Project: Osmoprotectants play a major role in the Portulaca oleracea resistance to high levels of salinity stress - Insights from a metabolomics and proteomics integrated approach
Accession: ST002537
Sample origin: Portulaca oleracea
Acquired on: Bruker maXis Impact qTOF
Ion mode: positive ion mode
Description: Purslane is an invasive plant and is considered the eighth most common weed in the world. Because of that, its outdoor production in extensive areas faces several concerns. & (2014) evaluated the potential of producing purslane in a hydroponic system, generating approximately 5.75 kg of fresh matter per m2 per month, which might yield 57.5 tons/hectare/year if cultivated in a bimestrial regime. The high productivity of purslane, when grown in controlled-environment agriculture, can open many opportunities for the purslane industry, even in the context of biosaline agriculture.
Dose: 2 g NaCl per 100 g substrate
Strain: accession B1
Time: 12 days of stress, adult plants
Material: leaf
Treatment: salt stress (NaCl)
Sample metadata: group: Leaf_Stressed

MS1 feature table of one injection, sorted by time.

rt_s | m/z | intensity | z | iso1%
534 | 842.666 | 1.9e3 | 1 | 56
534 | 406.330 | 8.6e2 | - | -
535 | 925.763 | 8.8e2 | - | -
535 | 617.528 | 8.6e2 | - | -
535 | 549.408 | 9.0e2 | - | -
535 | 933.348 | 8.6e2 | - | -
535 | 407.368 | 8.5e2 | - | -
536 | 1042.251 | 8.5e2 | - | -
536 | 431.242 | 8.2e2 | - | -
537 | 362.927 | 1.7e3 | - | -
537 | 758.556 | 9.0e2 | - | -
538 | 838.602 | 9.6e2 | - | -
538 | 925.666 | 9.2e2 | - | -
539 | 897.717 | 1.5e3 | 1 | 50
539 | 461.364 | 1.2e3 | - | -
539 | 438.380 | 9.4e2 | - | -
539 | 722.518 | 9.1e2 | - | -
539 | 739.541 | 9.0e2 | - | -
539 | 777.901 | 8.2e2 | - | -
540 | 327.078 | 1.1e3 | - | -
540 | 468.390 | 9.1e2 | - | -
540 | 797.917 | 9.2e2 | - | -
540 | 409.382 | 9.0e2 | - | -
540 | 308.194 | 8.2e2 | - | -
541 | 550.631 | 8.9e2 | - | -
541 | 904.836 | 1.1e3 | - | -
541 | 810.082 | 8.6e2 | - | -
542 | 822.622 | 1.4e3 | 1 | 76
542 | 549.409 | 1.0e3 | - | -
542 | 874.972 | 9.7e2 | - | -
542 | 333.353 | 9.0e2 | - | -
542 | 781.061 | 9.0e2 | - | -
543 | 809.581 | 1.0e3 | - | -
543 | 817.264 | 8.6e2 | - | -
543 | 896.647 | 1.0e3 | - | -
543 | 926.166 | 9.5e2 | - | -
543 | 361.385 | 9.0e2 | - | -
543 | 367.115 | 9.0e2 | - | -
543 | 913.669 | 8.7e2 | - | -
544 | 681.496 | 1.1e3 | - | -
